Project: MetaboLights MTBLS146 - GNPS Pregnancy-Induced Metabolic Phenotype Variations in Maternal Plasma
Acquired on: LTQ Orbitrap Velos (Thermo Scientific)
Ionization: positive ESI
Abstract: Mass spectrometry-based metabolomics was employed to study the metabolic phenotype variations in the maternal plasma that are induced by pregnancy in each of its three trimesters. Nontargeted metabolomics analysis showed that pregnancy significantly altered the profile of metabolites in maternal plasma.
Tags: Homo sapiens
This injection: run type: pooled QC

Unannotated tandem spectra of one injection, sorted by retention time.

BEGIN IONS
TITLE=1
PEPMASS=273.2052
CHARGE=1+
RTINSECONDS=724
111.1460 4
129.1132 8
143.1088 67
161.1147 100
215.2047 2
228.2299 2
229.2496 1
230.2623 2
241.2301 17
255.3195 1
END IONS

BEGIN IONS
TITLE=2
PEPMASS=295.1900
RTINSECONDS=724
183.0768 30
218.9790 4
232.8839 100
233.9142 10
251.0775 5
253.2677 2
263.2880 5
265.0429 5
267.2760 2
277.2959 11
END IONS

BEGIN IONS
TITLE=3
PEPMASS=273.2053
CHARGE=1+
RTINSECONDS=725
111.0498 4
129.0597 7
143.0736 78
161.0639 100
215.2632 3
228.1888 3
231.2038 2
241.1943 17
243.1439 2
255.2545 2
END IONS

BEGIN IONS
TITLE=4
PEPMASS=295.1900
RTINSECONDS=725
183.0579 26
219.0463 3
232.9008 100
233.9442 6
251.1219 5
252.1617 2
263.2375 6
264.1951 2
265.1100 3
277.3425 14
END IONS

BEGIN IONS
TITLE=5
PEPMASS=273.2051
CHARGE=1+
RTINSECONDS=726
111.0542 4
129.0854 6
143.0689 75
161.1004 100
227.0330 2
228.2421 2
229.2109 3
230.2643 2
241.1790 16
255.3017 2
END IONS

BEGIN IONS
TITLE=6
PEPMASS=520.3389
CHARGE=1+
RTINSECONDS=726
185.1175 2
258.2126 1
502.4335 100
503.0628 58
END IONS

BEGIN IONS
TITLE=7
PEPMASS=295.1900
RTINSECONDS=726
183.0763 29
219.0443 3
232.8875 100
233.9804 4
235.1882 1
251.0794 9
263.1300 6
264.1492 2
265.1147 4
277.3093 11
END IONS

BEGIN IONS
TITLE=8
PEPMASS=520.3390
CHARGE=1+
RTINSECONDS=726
185.1398 2
258.2336 1
443.4704 1
502.3233 60
502.9254 100
END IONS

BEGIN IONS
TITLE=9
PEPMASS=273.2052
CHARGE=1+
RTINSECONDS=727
111.0900 3
129.1082 6
143.0906 72
161.0531 100
228.2876 3
229.2620 3
230.1835 2
241.1310 17
255.2246 2
264.0373 2
END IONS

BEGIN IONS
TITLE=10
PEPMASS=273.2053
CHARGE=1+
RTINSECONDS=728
129.0585 7
143.0670 74
161.1049 100
227.2581 2
228.2609 2
229.1772 4
241.2317 16
243.0120 2
255.0458 2
263.7755 2
END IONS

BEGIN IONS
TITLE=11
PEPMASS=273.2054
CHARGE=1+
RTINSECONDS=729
129.0799 5
143.1014 77
161.0883 100
215.1242 2
217.2380 2
227.1676 2
228.1517 4
229.2243 3
230.2119 3
241.1835 18
END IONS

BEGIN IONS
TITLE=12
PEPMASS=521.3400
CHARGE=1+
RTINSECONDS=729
185.2029 4
258.3088 2
443.4430 1
502.7278 100
503.5618 47
504.2888 2
END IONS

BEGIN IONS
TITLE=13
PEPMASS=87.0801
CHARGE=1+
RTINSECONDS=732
55.0212 100
57.0261 14
59.1199 2
69.1248 10
END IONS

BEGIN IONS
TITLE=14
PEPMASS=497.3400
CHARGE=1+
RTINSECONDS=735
258.2620 2
419.4337 2
478.5318 94
479.4525 100
480.3063 5
END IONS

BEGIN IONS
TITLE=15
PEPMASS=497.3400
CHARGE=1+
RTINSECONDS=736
185.1897 4
478.7307 100
480.4066 1
END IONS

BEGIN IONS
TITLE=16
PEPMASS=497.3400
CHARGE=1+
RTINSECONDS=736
185.1317 5
258.2263 1
478.6557 100
479.5139 55
480.2688 1
END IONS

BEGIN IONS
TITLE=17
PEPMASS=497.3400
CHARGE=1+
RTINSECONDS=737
185.0871 12
258.1887 3
419.3795 1
479.4125 100
END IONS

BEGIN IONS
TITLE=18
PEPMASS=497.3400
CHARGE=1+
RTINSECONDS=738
184.0709 100
185.0369 9
258.1771 2
479.4096 74
END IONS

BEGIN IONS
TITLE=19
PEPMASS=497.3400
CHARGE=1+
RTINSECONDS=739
184.1357 32
185.1133 3
478.6582 100
479.3926 26
480.0773 1
END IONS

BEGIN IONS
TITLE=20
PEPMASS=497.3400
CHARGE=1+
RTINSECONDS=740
185.0580 10
258.1969 3
419.3599 1
479.3322 100
480.0715 4
END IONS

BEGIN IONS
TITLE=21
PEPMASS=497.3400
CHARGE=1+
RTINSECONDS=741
185.0810 3
478.6679 100
479.4428 42
END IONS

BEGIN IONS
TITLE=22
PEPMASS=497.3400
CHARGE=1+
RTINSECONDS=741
184.1407 33
185.1088 3
478.6859 100
479.4406 30
END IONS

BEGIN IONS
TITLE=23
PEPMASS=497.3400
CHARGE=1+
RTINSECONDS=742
184.1568 100
185.0873 6
258.1961 1
479.4135 61
END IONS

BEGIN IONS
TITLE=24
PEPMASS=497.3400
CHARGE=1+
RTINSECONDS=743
184.0898 100
185.0814 8
258.1857 2
479.4198 88
END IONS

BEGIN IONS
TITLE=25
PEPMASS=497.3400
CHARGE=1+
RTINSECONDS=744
185.0781 3
478.6511 100
479.4101 23
END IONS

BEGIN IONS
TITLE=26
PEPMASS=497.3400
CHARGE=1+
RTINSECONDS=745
184.1703 38
185.1181 3
478.6806 100
479.4089 26
480.0806 1
END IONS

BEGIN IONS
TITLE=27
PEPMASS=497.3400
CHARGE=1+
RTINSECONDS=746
185.1043 3
478.6743 100
479.4059 28
480.1748 1
END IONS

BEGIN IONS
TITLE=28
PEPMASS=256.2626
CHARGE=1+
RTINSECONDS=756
88.0978 97
97.0983 9
102.1013 100
116.0975 43
130.1243 24
144.1237 15
158.1613 14
172.1211 16
186.1544 15
200.2065 12
END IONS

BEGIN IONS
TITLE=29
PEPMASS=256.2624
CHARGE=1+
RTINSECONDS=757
88.0874 99
97.1325 11
102.1104 100
116.1230 45
130.1330 19
158.1823 17
172.1987 18
186.2088 19
200.1941 16
214.2492 9
END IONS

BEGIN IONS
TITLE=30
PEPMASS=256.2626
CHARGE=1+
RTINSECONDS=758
88.1026 100
97.1345 9
102.1193 95
116.1504 44
130.1675 18
144.1436 18
158.2030 17
172.2111 17
186.2097 15
200.1620 12
END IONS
